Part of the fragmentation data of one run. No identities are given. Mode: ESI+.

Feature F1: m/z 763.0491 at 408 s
peak_mz: 184.073,185.076,186.078,125.000,760.141,86.097
RA: 999,290,123,33,23,19

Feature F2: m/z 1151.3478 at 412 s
peak_mz: 760.582,782.569,1151.360,761.581,184.075,783.567,762.594,748.592,763.592,786.590
RA: 999,710,330,224,142,123,86,71,56,52

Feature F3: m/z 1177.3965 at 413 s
peak_mz: 760.583,834.598,761.589,810.600,184.073,835.602,786.597,782.567,784.585,783.564
RA: 999,464,251,103,100,85,78,69,63,58

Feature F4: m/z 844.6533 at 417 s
peak_mz: 786.597,844.646,184.073
RA: 999,177,111

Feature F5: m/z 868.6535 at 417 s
peak_mz: 810.598,868.646,184.073
RA: 999,183,114

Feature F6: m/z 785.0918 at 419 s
peak_mz: 184.073,185.077,760.591,782.568,783.570,761.590,785.097,124.999,766.579,86.099
RA: 999,85,55,54,48,30,22,20,20,17

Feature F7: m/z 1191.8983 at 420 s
peak_mz: 786.600,787.603,810.599,811.602,184.073,788.605,1191.886,809.586,812.609,808.584
RA: 999,540,468,264,90,54,34,33,31,24

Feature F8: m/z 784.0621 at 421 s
peak_mz: 184.073,762.588,185.076,761.591,760.583,125.000,763.594
RA: 999,56,51,39,33,21,13

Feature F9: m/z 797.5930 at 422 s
peak_mz: 786.597,184.073,787.601,788.607,749.506,789.608,625.514,185.076,790.610,603.529
RA: 999,889,186,150,135,129,97,95,71,28

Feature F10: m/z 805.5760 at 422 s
peak_mz: 805.573,786.598,184.074,502.327,506.361,663.439,765.480,603.529,787.602,783.589
RA: 999,226,96,93,75,47,43,33,32,27

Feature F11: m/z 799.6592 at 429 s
peak_mz: 184.073,786.600,185.077,787.601,186.077,796.618,794.600,795.612,788.607
RA: 999,563,208,119,85,68,56,36,28

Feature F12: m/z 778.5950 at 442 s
peak_mz: 387.289,637.553,392.292,361.272,418.307,510.299,389.306,760.562,307.300,579.533
RA: 999,627,425,194,117,67,56,38,37,36

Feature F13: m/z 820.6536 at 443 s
peak_mz: 762.599,184.073,807.628
RA: 999,323,10

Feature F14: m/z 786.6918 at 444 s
peak_mz: 184.073,185.076,768.643,784.120,125.000,86.098
RA: 999,324,105,73,48,21

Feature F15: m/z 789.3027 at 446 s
peak_mz: 184.073,185.076,787.079,125.000,86.098
RA: 999,293,90,47,20

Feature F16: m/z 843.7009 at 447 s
peak_mz: 785.651,843.698,184.074,785.583
RA: 999,207,169,33

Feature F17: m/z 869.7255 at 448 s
peak_mz: 811.666,184.074,869.718,811.593
RA: 999,162,149,44

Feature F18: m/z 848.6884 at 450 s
peak_mz: 790.620,184.074,789.616,845.920
RA: 999,714,113,29

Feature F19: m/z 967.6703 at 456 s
peak_mz: 773.649,967.677,184.073
RA: 999,236,126

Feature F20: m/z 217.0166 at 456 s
peak_mz: 217.019,155.070,173.080,175.986,111.046,83.051,115.964,98.976,133.975,157.974
RA: 999,162,140,80,65,39,37,34,29,26

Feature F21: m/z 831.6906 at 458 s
peak_mz: 831.694,773.651,184.074,755.639,786.604
RA: 999,565,278,8,6

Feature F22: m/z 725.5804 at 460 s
peak_mz: 664.459,665.460,59.063,708.483,652.434,665.434,496.276,609.387,553.337,666.479
RA: 999,917,602,454,367,291,286,285,278,258

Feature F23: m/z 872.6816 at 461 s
peak_mz: 814.630,184.073
RA: 999,114

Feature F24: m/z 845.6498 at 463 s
peak_mz: 787.602,666.639,828.692,184.073,786.574,648.626,253.091,182.190,785.610,785.380
RA: 999,187,172,159,110,59,53,28,17,16

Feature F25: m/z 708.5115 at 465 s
peak_mz: 708.508,663.453,607.391,551.326,667.240,495.262,439.197,567.555,651.215,664.454
RA: 999,729,384,241,184,158,30,23,15,12

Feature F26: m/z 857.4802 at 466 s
peak_mz: 799.664,857.481,184.074,195.036,798.627,798.644
RA: 999,270,140,138,11,11

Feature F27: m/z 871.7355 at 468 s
peak_mz: 813.682,184.074,871.736,795.676
RA: 999,160,132,10

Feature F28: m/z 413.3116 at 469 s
peak_mz: 413.315,293.005,232.983,404.312,311.015,250.997,353.027,396.268,162.945,264.273
RA: 999,717,486,255,237,206,167,110,104,103

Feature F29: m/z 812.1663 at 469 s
peak_mz: 184.074,810.648,809.647,787.664,788.673,812.159,750.578,776.592,626.582,751.562
RA: 999,637,623,563,462,334,270,231,204,180

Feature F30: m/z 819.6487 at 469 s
peak_mz: 819.658,761.586,184.074,760.608,790.122,612.609,817.049,185.081,604.608,766.529
RA: 999,228,118,50,31,22,14,14,10,9

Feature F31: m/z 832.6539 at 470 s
peak_mz: 774.633,832.655,184.073,670.630,813.687,630.620,803.113,612.614,652.621
RA: 999,966,121,37,19,16,12,11,10

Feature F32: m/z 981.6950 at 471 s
peak_mz: 787.668,981.696,184.074,787.598
RA: 999,219,116,13

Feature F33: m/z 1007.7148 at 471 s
peak_mz: 813.684,1007.712,184.073
RA: 999,202,104

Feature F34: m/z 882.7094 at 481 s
peak_mz: 824.649,184.075,824.570,813.584
RA: 999,101,15,11

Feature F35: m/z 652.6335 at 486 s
peak_mz: 652.628,355.284,379.284,339.290,59.063,435.342,575.494,617.545,547.475,407.320
RA: 999,291,225,139,129,120,111,97,94,68

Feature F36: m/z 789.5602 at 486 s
peak_mz: 184.074,195.036,789.570,185.077,186.079,116.969
RA: 999,524,202,84,29,26

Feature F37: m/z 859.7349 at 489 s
peak_mz: 801.681,859.729,184.073
RA: 999,187,165

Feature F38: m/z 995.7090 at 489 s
peak_mz: 801.682,995.710,184.073
RA: 999,263,107

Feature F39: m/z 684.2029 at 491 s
peak_mz: 684.200,429.089,341.019,355.073,221.085,281.054,266.999,207.030,400.982,359.032
RA: 999,229,135,97,43,25,23,19,16,15

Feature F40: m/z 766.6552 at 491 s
peak_mz: 184.074,493.383,577.502,581.534,492.374,469.379,577.552,467.358,579.529,577.530
RA: 999,856,634,549,434,321,292,271,265,255

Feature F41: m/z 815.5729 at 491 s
peak_mz: 184.073,195.036,185.077,797.686,186.077,116.968
RA: 999,793,106,51,37,37

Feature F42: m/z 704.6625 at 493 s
peak_mz: 704.665,59.062,628.602,184.074,626.997,370.357,646.615,369.350,185.076,262.252
RA: 999,109,37,34,11,11,10,7,6,6

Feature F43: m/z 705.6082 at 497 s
peak_mz: 705.605,59.063,184.071,195.039,407.313,600.493,670.554,408.320,627.987,629.988
RA: 999,179,36,23,17,15,15,12,12,11

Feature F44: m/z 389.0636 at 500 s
peak_mz: 195.036,116.968,371.054,389.065,134.979,152.989,329.009
RA: 999,245,180,62,36,17,14

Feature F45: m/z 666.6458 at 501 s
peak_mz: 666.642,311.295,631.564,648.628,59.063,369.336,337.275,649.563,630.620,264.266
RA: 999,170,127,75,30,20,20,10,7,7

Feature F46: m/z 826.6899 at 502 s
peak_mz: 815.701,184.073,778.607,816.702,654.615,768.589,779.610,655.619,797.693
RA: 999,333,250,140,117,34,34,19,11

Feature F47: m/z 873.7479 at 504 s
peak_mz: 815.701,873.750,184.074
RA: 999,174,150

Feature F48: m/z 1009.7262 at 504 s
peak_mz: 815.702,1009.730,184.074
RA: 999,250,107

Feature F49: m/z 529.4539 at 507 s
peak_mz: 259.169,221.118,165.055,473.396,147.045,203.106,512.353,335.125,277.180,512.475
RA: 999,987,718,460,392,363,226,189,152,136

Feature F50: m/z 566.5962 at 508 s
peak_mz: 566.597,549.525,59.063,476.311,372.058,195.035,531.530,476.813,492.522,264.264
RA: 999,215,214,105,49,46,36,29,23,21

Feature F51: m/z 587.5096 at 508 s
peak_mz: 587.514,59.063,552.505,570.398,195.033,181.085,570.369,535.834,237.079,265.277
RA: 999,558,309,115,113,81,52,41,38,36

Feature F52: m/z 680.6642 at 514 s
peak_mz: 680.662,383.316,575.500,407.316,663.452,59.063,381.300,607.393,604.601,435.346
RA: 999,195,189,186,171,162,76,56,46,42

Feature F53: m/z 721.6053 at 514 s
peak_mz: 721.604,604.602,59.063,370.358,622.614,369.353,580.531,236.235,586.596,264.266
RA: 999,210,159,78,67,61,37,36,32,31

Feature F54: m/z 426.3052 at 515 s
peak_mz: 409.284,426.310,101.061,336.872,217.148,59.058,275.191,409.259,131.066,113.060
RA: 999,773,488,141,135,63,51,41,35,33

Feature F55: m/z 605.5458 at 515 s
peak_mz: 605.548,236.236,265.273,264.269,217.018,237.242,411.044,575.591,587.591,279.105
RA: 999,55,50,33,30,27,23,19,17,16

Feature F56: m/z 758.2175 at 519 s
peak_mz: 758.221,281.051,503.105,184.073,429.089,341.019,355.069,415.036,221.085,299.062
RA: 999,129,110,86,80,70,50,47,32,16

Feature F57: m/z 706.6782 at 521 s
peak_mz: 706.679,59.063,409.333,411.347,407.317,601.513,689.574,630.619,573.483,433.330
RA: 999,115,61,49,47,41,36,35,31,26

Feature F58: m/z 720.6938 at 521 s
peak_mz: 720.695,579.534,59.063,369.353,644.645,184.074,703.571,370.354,662.638,335.225
RA: 999,212,71,59,26,24,15,14,14,9

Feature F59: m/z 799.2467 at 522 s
peak_mz: 411.046,217.018,799.249,605.075,184.073,587.060,59.063,393.030,781.069
RA: 999,490,377,324,66,48,40,34,19

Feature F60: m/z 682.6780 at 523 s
peak_mz: 682.680,619.621,637.632,665.449,601.617,264.267,59.063,265.274,488.953,664.625
RA: 999,736,220,200,171,155,116,87,82,54

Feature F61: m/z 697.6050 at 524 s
peak_mz: 697.608,370.355,369.352,59.063,680.567,293.211,311.221,294.215,312.225,582.547
RA: 999,351,250,200,80,37,26,25,23,14

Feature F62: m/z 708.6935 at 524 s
peak_mz: 708.695,667.335,667.236,59.063,607.399,663.449,645.641,551.334,369.350,386.349
RA: 999,253,168,92,63,59,53,45,42,35

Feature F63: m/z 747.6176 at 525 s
peak_mz: 747.612,370.352,369.353,630.622,59.063,730.496,648.623,662.530,730.578,606.549
RA: 999,174,167,49,49,39,26,25,24,21

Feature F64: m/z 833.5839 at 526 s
peak_mz: 833.588,195.036,816.660,588.479,773.425,650.528,184.073,798.675,616.488,534.438
RA: 999,852,73,71,66,61,57,52,48,42

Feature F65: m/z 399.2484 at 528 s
peak_mz: 399.247,338.954,299.160,199.073,381.314,256.963,338.972,339.163,278.838,59.065
RA: 999,346,340,197,169,124,89,71,64,55

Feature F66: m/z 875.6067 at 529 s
peak_mz: 875.612,195.035,196.039,116.967,840.694,237.081,840.723,702.547,197.041,816.604
RA: 999,734,48,41,37,35,29,20,18,17

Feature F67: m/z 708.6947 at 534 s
peak_mz: 708.691,491.408,411.346,519.440,547.471,59.063,463.379,409.330,437.360,465.394
RA: 999,734,691,636,149,144,123,95,86,56

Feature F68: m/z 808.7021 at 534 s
peak_mz: 808.695,495.441,748.614,535.435,563.468,184.072,591.497,509.415,791.674,749.519
RA: 999,281,251,237,176,166,166,113,113,100

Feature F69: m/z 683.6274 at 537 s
peak_mz: 578.520,410.334,384.317,409.329,383.315,665.658,386.354,577.508,550.494,438.365
RA: 999,889,658,562,539,200,178,151,150,137

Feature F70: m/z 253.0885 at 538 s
peak_mz: 195.036,116.969,59.063,253.091,134.978,114.953,88.937,152.988,92.932
RA: 999,721,370,115,60,34,27,27,11

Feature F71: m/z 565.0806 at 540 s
peak_mz: 371.056,195.035,329.010,310.998,268.950,353.042,116.967,310.310
RA: 999,262,131,75,32,29,16,12

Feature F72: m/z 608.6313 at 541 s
peak_mz: 608.633,590.619,268.300,340.359,286.314,591.551,591.602,573.515,342.325,240.273
RA: 999,244,203,88,34,20,18,7,6,6

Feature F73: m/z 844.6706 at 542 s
peak_mz: 844.673,195.036,786.596,184.074,116.968,827.710,632.629,650.637,549.483,809.701
RA: 999,551,157,62,27,23,21,12,9,9

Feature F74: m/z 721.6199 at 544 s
peak_mz: 721.613,370.353,369.350,59.063,634.646,580.538,704.567,658.643,686.607,335.216
RA: 999,282,221,100,59,47,40,32,31,20

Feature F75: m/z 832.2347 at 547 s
peak_mz: 832.235,355.070,281.051,221.084,429.086,184.075,503.103,773.512,415.033,649.513
RA: 999,220,60,44,40,36,32,27,27,23

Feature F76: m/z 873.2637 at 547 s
peak_mz: 873.267,195.036,184.074,855.732,689.570,815.692,59.063,815.614,613.487,575.481
RA: 999,593,440,141,129,103,94,64,59,52

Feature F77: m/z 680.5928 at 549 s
peak_mz: 369.351,645.556,663.453,367.336,680.592,607.389,551.328,495.265,277.213,147.115
RA: 999,371,229,124,78,66,52,43,34,20

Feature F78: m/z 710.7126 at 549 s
peak_mz: 493.423,710.705,439.378,521.454,465.393,411.347,647.650,467.407,59.064,665.664
RA: 999,598,399,347,238,224,175,109,72,64

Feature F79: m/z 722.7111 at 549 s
peak_mz: 722.710,59.063,425.362,449.359,646.648,704.689,463.375,561.492,423.344,607.565
RA: 999,165,101,49,47,42,38,34,34,33

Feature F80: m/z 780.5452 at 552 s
peak_mz: 780.548,549.484,521.454,745.617,721.477,597.484,577.517,184.073,481.374,763.634
RA: 999,349,152,134,101,82,42,30,28,20

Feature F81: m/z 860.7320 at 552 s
peak_mz: 860.728,843.704,587.464,549.487,561.451,195.037,615.497,589.480,563.467,575.503
RA: 999,576,222,157,153,147,145,110,104,79

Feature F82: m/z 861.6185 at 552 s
peak_mz: 195.036,844.706,861.615,588.469,550.487,616.497,562.455,590.479,564.469,587.467
RA: 999,915,824,283,196,187,177,144,143,112

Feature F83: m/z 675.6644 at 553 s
peak_mz: 640.628,360.352,675.666,658.641
RA: 999,940,240,40

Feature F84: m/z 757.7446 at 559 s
peak_mz: 757.742,100.113,697.586,337.243,338.247,696.592,184.071,83.087,397.288,755.135
RA: 999,342,279,80,67,31,19,15,14,12

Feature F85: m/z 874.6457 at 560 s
peak_mz: 874.645,680.619,217.019,857.725,195.035,563.504,615.498,575.463,601.493,196.040
RA: 999,842,367,130,116,35,34,25,24,20

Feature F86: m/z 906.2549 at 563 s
peak_mz: 906.259,429.089,355.069,341.017,281.052,221.084,889.228,578.520,632.504,503.108
RA: 999,168,115,43,31,29,18,18,15,15

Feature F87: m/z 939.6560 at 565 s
peak_mz: 904.745,195.036,578.522,922.748,577.518,576.509,622.492,648.498,745.614,640.498
RA: 999,625,494,402,337,112,94,92,92,87

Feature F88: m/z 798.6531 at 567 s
peak_mz: 798.655,575.502,525.393,411.046,501.394,217.018,605.073,161.133,527.407,499.376
RA: 999,443,152,121,106,70,42,23,23,19

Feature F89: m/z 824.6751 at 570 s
peak_mz: 824.665,601.518,525.394,527.409,520.507,718.600,551.500,806.722,537.485,807.703
RA: 999,213,81,75,72,48,37,34,33,29

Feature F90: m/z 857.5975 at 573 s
peak_mz: 857.596,195.036,762.498,184.073,59.063,116.968,840.683,797.596,792.540,774.525
RA: 999,808,98,63,61,47,42,41,40,33

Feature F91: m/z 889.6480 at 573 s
peak_mz: 872.737,616.501,195.036,590.485,889.636,578.520,576.505,615.495,577.518,592.500
RA: 999,496,464,257,234,225,224,221,144,143

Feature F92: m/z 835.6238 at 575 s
peak_mz: 835.617,576.503,604.536,575.500,603.533,548.471,818.691,776.591,550.491,547.471
RA: 999,585,273,224,84,55,42,35,31,30

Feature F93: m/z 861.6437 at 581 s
peak_mz: 602.520,550.489,576.505,601.517,549.485,844.708,574.490,575.501,604.535,548.476
RA: 999,564,502,362,303,276,245,221,128,121

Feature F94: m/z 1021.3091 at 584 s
peak_mz: 1021.304,597.487,595.470,195.035,599.502,593.509,619.516,59.063,875.718,603.522
RA: 999,258,174,92,87,71,60,31,29,28

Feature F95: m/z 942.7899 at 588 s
peak_mz: 623.502,621.486,597.486,925.725,645.486,647.500,337.274,907.771,605.547,339.289
RA: 999,800,536,463,253,211,169,135,68,67

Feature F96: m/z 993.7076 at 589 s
peak_mz: 195.036,648.506,647.502,672.506,976.751,696.501,116.966,847.669,695.494,976.726
RA: 999,656,340,75,59,59,41,37,33,32

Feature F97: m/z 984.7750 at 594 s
peak_mz: 899.706,967.641,902.722,940.702,798.663,429.374,59.064,924.679,949.776,792.695
RA: 999,227,152,142,138,77,75,70,65,56

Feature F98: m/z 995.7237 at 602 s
peak_mz: 195.036,650.523,649.514,978.678,978.753,116.968,648.504,696.501,978.641,647.507
RA: 999,328,149,50,46,44,38,36,23,20

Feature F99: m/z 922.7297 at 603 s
peak_mz: 601.511,905.749,600.507,625.510,603.525,602.522,624.505,623.496,599.501,622.490
RA: 999,962,897,573,559,545,492,368,323,182

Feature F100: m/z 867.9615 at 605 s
peak_mz: 523.475,495.442,551.503,579.526,580.524,611.878,578.533,563.790,850.753,594.527
RA: 999,901,742,501,329,259,243,222,197,196

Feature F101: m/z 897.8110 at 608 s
peak_mz: 880.743,600.503,602.520,599.501,598.490,601.518,597.486,862.734,576.505,624.504
RA: 999,984,747,705,694,471,415,138,106,95

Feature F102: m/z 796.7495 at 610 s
peak_mz: 523.463,522.460,496.443,579.524,497.447,551.495,550.490,578.521,495.438,525.475
RA: 999,834,673,601,594,565,390,389,300,277

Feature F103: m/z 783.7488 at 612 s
peak_mz: 510.460,538.490,524.474,509.455,523.470,537.487,566.522,496.443,552.506,495.441
RA: 999,775,772,535,396,324,230,218,119,111

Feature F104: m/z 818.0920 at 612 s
peak_mz: 518.531,800.777,760.581,252.271,544.533,510.471,184.077,759.577,547.470,524.465
RA: 999,460,218,209,161,134,120,82,69,68

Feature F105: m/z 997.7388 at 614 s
peak_mz: 195.037,980.675,937.731,599.506,652.540,575.512,601.512,877.718,143.119,576.499
RA: 999,292,175,116,100,92,80,61,59,58

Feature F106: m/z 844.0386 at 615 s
peak_mz: 535.462,549.487,563.504,509.459,523.475,826.841,544.546,537.472,509.482,577.533
RA: 999,997,873,545,368,330,322,320,311,276

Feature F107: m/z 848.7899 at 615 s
peak_mz: 575.495,551.494,550.491,574.491,549.482,577.509,576.506,603.525,548.475,831.733
RA: 999,800,744,730,609,551,435,418,382,294

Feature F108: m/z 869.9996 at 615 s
peak_mz: 851.726,851.702,575.494,595.493,495.436,549.481,597.498,571.470,851.675,578.515
RA: 999,967,722,551,447,412,399,240,220,181

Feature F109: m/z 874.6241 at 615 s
peak_mz: 576.504,577.508,601.509,600.505,857.748,575.499,574.490,599.503,603.525,602.522
RA: 999,933,837,792,777,685,329,270,237,195

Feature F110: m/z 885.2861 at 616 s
peak_mz: 885.287,866.831,576.508,563.504,580.827,600.505,577.510,575.495,601.506,867.835
RA: 999,437,409,391,354,352,344,321,313,307

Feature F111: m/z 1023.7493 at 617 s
peak_mz: 195.037,1023.752,1006.696,116.968,963.740,873.778,602.515,601.519,877.719,600.491
RA: 999,837,101,42,31,22,19,19,18,13

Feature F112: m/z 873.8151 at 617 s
peak_mz: 600.505,576.504,856.744,575.500,599.501,574.490,578.521,602.520,573.487,577.518
RA: 999,993,982,824,716,620,563,442,441,406

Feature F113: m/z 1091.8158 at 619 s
peak_mz: 237.083,1091.803,195.035,899.792,905.732,1074.929,1074.957,903.720,898.793,184.071
RA: 999,218,139,73,26,24,22,22,20,17

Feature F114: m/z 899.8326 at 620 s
peak_mz: 602.519,882.759,600.504,601.516,599.501,604.536,626.522,603.534,576.506,864.750
RA: 999,986,953,777,705,575,341,329,251,163

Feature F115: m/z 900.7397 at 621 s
peak_mz: 601.512,603.525,883.764,602.521,600.506,605.540,604.537,599.500,627.526,577.511
RA: 999,980,884,872,744,322,302,300,195,148

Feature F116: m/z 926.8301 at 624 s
peak_mz: 909.780,627.525,653.539,626.519,652.535,604.535,578.520,605.538,579.524,577.511
RA: 999,671,571,549,423,386,377,358,338,286

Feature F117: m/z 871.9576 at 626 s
peak_mz: 575.500,551.500,549.483,577.514,603.537,599.503,239.239,547.471,313.275,576.504
RA: 999,814,715,615,425,223,151,141,134,120

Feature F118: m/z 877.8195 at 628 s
peak_mz: 578.517,577.511,603.526,604.529,579.525,580.528,576.507,602.523,860.767,575.502
RA: 999,924,899,791,763,581,487,446,235,109

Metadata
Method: positive mode
Run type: pooled QC
Project: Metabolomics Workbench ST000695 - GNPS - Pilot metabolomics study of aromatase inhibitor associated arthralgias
